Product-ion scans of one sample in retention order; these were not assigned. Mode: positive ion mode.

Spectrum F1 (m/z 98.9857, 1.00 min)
# Mass  Abund
98.9844  9999
84.9608  1132
97.0105  566

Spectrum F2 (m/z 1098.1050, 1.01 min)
# Mass  Abund
160.0768  9999
177.1028  6552
178.1081  1084
161.0798  982
162.0864  122
1005.9544  107

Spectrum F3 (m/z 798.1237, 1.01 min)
# Mass  Abund
160.0764  9999
177.1037  4448
161.0812  1583
622.0243  1255
178.1045  784
132.0828  418
115.0586  347
293.8774  226
133.0635  158
145.0523  155

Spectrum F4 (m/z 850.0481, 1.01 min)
# Mass  Abund
807.9996  9999
808.9965  1296
675.9908  961
319.9299  727
810.0308  709
228.9094  485
333.9464  466
224.9122  438
280.9215  392
640.7211  392

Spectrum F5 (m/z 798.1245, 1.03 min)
# Mass  Abund
160.0768  9999
177.1033  5214
161.0792  1077
622.0284  989
178.1076  418
456.3884  205
160.0414  171
530.9650  167
621.9774  164
267.9398  156

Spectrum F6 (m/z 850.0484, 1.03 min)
# Mass  Abund
808.0000  9999
850.0529  2467
809.0091  1159
299.9331  847
159.0264  787
212.9259  787
321.9734  728
474.9847  728
245.9415  684
160.0735  654

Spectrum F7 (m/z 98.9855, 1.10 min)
# Mass  Abund
98.9856  9999
82.0684  833
80.9926  792

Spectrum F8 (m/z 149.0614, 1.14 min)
# Mass  Abund
84.9606  9999
102.9729  1210
149.0629  1165
130.9714  899
107.0503  721
137.0583  411
103.0543  377
107.0816  366
93.0712  355
95.0536  344

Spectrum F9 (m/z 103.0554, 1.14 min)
# Mass  Abund
103.0556  9999
84.9617  3349
77.0408  1000
84.9275  317
85.0311  206

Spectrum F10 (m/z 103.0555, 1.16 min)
# Mass  Abund
103.0557  9999
84.9617  5893
88.0250  706
84.9406  576
77.0385  547

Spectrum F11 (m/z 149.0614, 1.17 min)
# Mass  Abund
84.9606  9999
130.9685  1306
149.0603  992
103.0546  917
107.0498  873
105.9653  634
102.9691  433
131.0056  402
131.9516  333
130.0515  289

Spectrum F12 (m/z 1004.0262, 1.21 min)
# Mass  Abund
943.9917  9999
944.9879  1655
381.3511  820
195.0879  648
817.8403  619
787.1749  561
514.7563  532
357.2174  518
566.3124  503
791.8754  489

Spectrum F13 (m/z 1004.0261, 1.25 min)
# Mass  Abund
943.9937  9999
944.9861  1664
84.0811  1078
86.0996  770
946.0185  678
515.0316  586
940.4932  586
804.3306  570
835.6243  570
352.7646  555

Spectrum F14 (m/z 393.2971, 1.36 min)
# Mass  Abund
393.2968  9999
331.1664  1523
366.3893  1457
225.0180  1423
222.9953  1324
230.8716  1192
246.8530  1192
300.9361  1126
240.8384  1059
301.8939  1027

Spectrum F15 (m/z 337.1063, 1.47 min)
# Mass  Abund
337.1095  9999
188.9854  1950
244.9507  1809
270.9372  1560
172.9533  1489
195.1252  1489
177.9023  1383
234.9968  1312
299.8649  1277
161.0764  1135

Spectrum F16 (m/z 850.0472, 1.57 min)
# Mass  Abund
808.0016  9999
850.0466  1415
809.0043  1322
519.1355  734
228.9145  692
247.9329  671
523.9554  661
655.9819  630
266.0419  537
286.9148  537

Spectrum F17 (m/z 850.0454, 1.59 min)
# Mass  Abund
807.9990  9999
850.0370  2802
808.9955  1478
245.9399  827
563.9854  584
687.8738  535
696.8130  477
401.9348  428
810.0071  418
296.1065  389

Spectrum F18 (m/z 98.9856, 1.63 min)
# Mass  Abund
98.9855  9999
80.9378  875
80.9780  788

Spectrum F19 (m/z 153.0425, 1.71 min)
# Mass  Abund
153.0429  9999
125.0019  3506
136.0156  3083
88.9526  2055
95.0517  1098
107.0891  1052
78.9975  934
116.9985  934
134.9469  864
106.9958  841

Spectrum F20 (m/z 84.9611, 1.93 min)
# Mass  Abund
84.9607  9999
85.0304  544

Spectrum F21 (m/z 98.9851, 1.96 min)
# Mass  Abund
98.9852  9999
80.9942  2185
77.9995  1188
93.0215  1069
86.9556  736
80.9411  451

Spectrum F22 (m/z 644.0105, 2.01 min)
# Mass  Abund
644.0104  9999
149.0496  1241
302.9932  1108
460.8239  931
452.8273  842
518.4097  820
362.7490  754
255.7521  732
485.1788  732
532.9545  732

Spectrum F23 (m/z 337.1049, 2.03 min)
# Mass  Abund
337.1060  9999
243.9862  1786
300.9542  1688
149.0219  1461
330.9556  1396
320.3202  1299
272.9516  1266
187.0196  1201
292.9158  1201
219.0189  1039

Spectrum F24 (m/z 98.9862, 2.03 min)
# Mass  Abund
98.9861  9999
80.9939  3574
87.0049  1739
80.9736  1305

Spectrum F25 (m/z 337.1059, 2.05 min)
# Mass  Abund
337.1059  9999
125.0627  2007
209.9262  1626
166.9778  1522
161.0230  1454
183.9547  1454
139.9894  1418
163.0714  1384
100.9717  1246
244.9613  1142

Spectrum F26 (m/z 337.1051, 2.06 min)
# Mass  Abund
337.1023  9999
255.0358  2091
279.2458  1742
109.0715  1708
286.1051  1708
335.0831  1603
292.9111  1567
292.9431  1567
252.9728  1359
290.9936  1359

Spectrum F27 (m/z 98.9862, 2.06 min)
# Mass  Abund
98.9847  9999
88.0253  3630
81.0007  1621
97.0083  1467
97.0426  1235
84.9615  888

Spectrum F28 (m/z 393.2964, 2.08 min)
# Mass  Abund
393.2960  9999
149.0249  3803
361.4164  2040
300.9427  1647
174.9886  1568
226.8675  1490
239.9296  1451
387.2069  1372
235.8428  1255
239.0457  1255

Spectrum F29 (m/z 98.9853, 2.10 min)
# Mass  Abund
98.9853  9999
80.9956  1190
89.5083  1190
94.9899  1042

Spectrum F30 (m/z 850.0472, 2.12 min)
# Mass  Abund
808.0017  9999
850.0444  2766
809.0042  2440
675.9795  1351
810.0084  826
359.9584  801
248.9148  676
554.6726  550
494.9712  500
809.0715  500

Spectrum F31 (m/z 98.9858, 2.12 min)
# Mass  Abund
98.9866  9999
82.0378  1117
93.0211  1060
80.9791  401

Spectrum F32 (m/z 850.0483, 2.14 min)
# Mass  Abund
808.0000  9999
850.0459  2091
808.9999  1459
245.9404  622
391.9273  613
227.9243  502
659.2972  455
154.9996  400
299.9246  400
237.9474  363

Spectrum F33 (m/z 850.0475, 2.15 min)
# Mass  Abund
808.0048  9999
808.9990  2104
850.0405  1654
175.9872  606
563.9607  598
228.9086  573
543.9500  508
297.9288  459
106.9709  410
407.4905  401

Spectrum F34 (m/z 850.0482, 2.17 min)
# Mass  Abund
807.9996  9999
808.9973  2084
359.9489  1402
850.0583  1250
299.9286  931
368.9990  695
678.9517  695
812.8154  653
212.9140  611
544.9579  597

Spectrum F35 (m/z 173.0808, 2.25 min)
# Mass  Abund
84.9596  9999
143.9979  5878
173.0774  3820
119.0028  2158
162.0092  2085
102.9717  1910
159.1007  1290
116.9652  992
146.0597  992
126.9386  968

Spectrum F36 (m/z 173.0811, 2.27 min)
# Mass  Abund
84.9608  9999
143.9978  4272
125.9861  3247
102.9692  2165
173.0824  2080
136.9302  1794
111.0524  1311
100.9911  1168
127.9528  1139
128.9861  1139

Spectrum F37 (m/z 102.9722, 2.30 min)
# Mass  Abund
84.9612  9999
102.9710  1296
85.0644  1070
79.0150  803
85.9637  782
97.0262  617
92.9554  432
85.0482  370

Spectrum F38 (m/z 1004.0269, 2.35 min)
# Mass  Abund
943.9938  9999
945.0225  1730
944.9703  1521
83.0232  875
830.0689  854
320.8026  833
676.6404  812
805.0978  812
102.9696  750
636.7794  729

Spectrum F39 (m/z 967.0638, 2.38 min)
# Mass  Abund
922.0153  9999
922.9990  2531
643.9983  2489
226.9819  1941
650.7975  1857
620.1737  1772
441.9030  1645
521.8600  1603
922.0819  1603
772.7737  1434

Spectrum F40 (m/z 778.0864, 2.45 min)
# Mass  Abund
693.9890  9999
736.0445  2488
585.2387  2347
162.9636  1877
539.7144  1783
442.8214  1737
658.2630  1597
533.9391  1503
628.7927  1503
133.9822  1361

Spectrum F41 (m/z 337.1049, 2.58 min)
# Mass  Abund
337.1039  9999
265.9153  1438
275.8976  1438
286.8650  1405
121.0979  1274
273.7858  1274
117.0436  1209
226.0221  1111
136.9210  1078
195.0233  1078

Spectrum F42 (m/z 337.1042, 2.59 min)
# Mass  Abund
337.1084  9999
169.9954  1390
321.9154  1272
244.9408  1213
203.0246  1153
202.9499  1124
149.0240  1095
142.9495  1065
309.1073  1065
257.0467  1036

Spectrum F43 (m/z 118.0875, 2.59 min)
# Mass  Abund
118.0869  9999
90.9020  340
103.9595  340
109.0672  340
100.9298  247

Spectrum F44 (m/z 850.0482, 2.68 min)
# Mass  Abund
807.9957  9999
809.0054  3010
850.0392  1874
248.9174  871
246.9182  716
319.9334  651
810.0114  573
180.9802  562
245.9335  551
518.8047  507

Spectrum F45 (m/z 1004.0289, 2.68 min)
# Mass  Abund
943.9935  9999
945.0051  2551
83.0226  1045
390.3354  732
840.6104  516
717.2521  489
807.6866  489
84.9621  475
462.8448  461
82.9461  448

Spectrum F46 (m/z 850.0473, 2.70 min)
# Mass  Abund
808.0036  9999
809.0063  2315
850.0586  2158
675.9781  793
246.9284  720
359.9447  655
668.9032  452
377.9825  406
433.9427  388
178.9692  369

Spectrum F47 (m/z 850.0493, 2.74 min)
# Mass  Abund
808.0040  9999
850.0469  1914
809.0212  1539
809.9981  1048
299.9171  879
675.9708  841
241.9402  582
808.9739  582
269.9789  569
492.8142  569

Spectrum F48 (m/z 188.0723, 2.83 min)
# Mass  Abund
146.0622  9999
188.0740  7812
181.9512  4509
144.0855  3332
146.9611  2842
163.9382  2021
128.9513  1968
125.9909  1666
141.9543  1666
136.9592  1476

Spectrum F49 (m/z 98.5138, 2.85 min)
# Mass  Abund
96.0106  9999
87.0040  2606

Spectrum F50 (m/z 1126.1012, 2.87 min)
# Mass  Abund
205.0984  9999
188.0720  7753
922.0090  2751
206.1018  1723
146.0629  1705
923.0135  948
189.0745  708
170.0607  702
115.0549  431
361.9369  394

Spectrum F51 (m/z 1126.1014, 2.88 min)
# Mass  Abund
205.0986  9999
188.0715  8266
922.0056  2042
206.1016  1059
146.0615  665
189.0717  654
923.0049  391
118.0643  300
132.0815  282
170.0644  248

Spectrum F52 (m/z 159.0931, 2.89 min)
# Mass  Abund
159.0951  9999
142.0681  2854
132.0803  2287
97.9693  1958
141.9593  1933
128.9521  1839
130.0649  1579
106.9936  1439
125.0027  1273
113.9636  1203

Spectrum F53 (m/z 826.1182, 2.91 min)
# Mass  Abund
622.0290  9999
188.0721  3703
205.0995  2900
623.0347  1733
146.0605  680
170.0612  654
206.1018  495
660.7607  478
204.9731  451
205.9277  407

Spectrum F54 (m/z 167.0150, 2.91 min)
# Mass  Abund
84.9609  9999
143.9972  7646
125.9888  3242
102.9705  1529
120.9802  1406
93.0131  1345
162.0160  1345
144.9642  1284
123.0113  1193
161.0525  1131

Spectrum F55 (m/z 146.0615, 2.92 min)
# Mass  Abund
146.0624  9999
118.0659  5873
122.0204  1200
121.9684  887
84.9615  768
117.0587  500
91.0566  470
109.0705  395
136.0317  395
128.9456  388

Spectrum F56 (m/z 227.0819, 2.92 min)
# Mass  Abund
186.9583  9999
181.9514  5561
145.9321  3359
227.0850  3134
163.9423  2612
204.9702  2462
184.9884  2052
215.0574  1529
105.0351  1455
154.0689  1455

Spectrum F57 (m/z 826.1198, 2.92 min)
# Mass  Abund
622.0291  9999
205.0982  2856
188.0727  2405
623.0320  1335
393.9661  920
189.0755  840
254.9367  548
422.8393  530
227.9302  486
477.3651  460

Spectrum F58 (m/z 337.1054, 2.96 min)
# Mass  Abund
337.1079  9999
226.8785  1391
287.0039  1363
160.9025  1278
210.0402  1278
259.8727  1278
175.0107  1108
279.0745  1108
178.8940  1051
312.0024  1051

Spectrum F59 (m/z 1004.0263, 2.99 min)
# Mass  Abund
943.9918  9999
944.9951  3537
841.8154  1195
232.9541  1000
384.3151  1000
492.8173  927
632.2662  927
752.8345  903
568.8578  829
348.8043  805

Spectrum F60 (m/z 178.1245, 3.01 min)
# Mass  Abund
178.1249  9999
149.0107  4028
119.0512  3183
131.0003  2649
150.0199  1295
113.9634  1240
161.0804  1240
159.9427  1211
84.9611  1070
153.0684  1070

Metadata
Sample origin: Mus musculus
Mass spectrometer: maXis 4G
Preparation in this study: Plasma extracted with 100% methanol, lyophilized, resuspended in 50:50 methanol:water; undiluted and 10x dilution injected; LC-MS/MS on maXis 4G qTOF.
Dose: 10x dilution
Setting: specific-pathogen-free
Material: peripheral blood plasma
Extract: methanol
Title: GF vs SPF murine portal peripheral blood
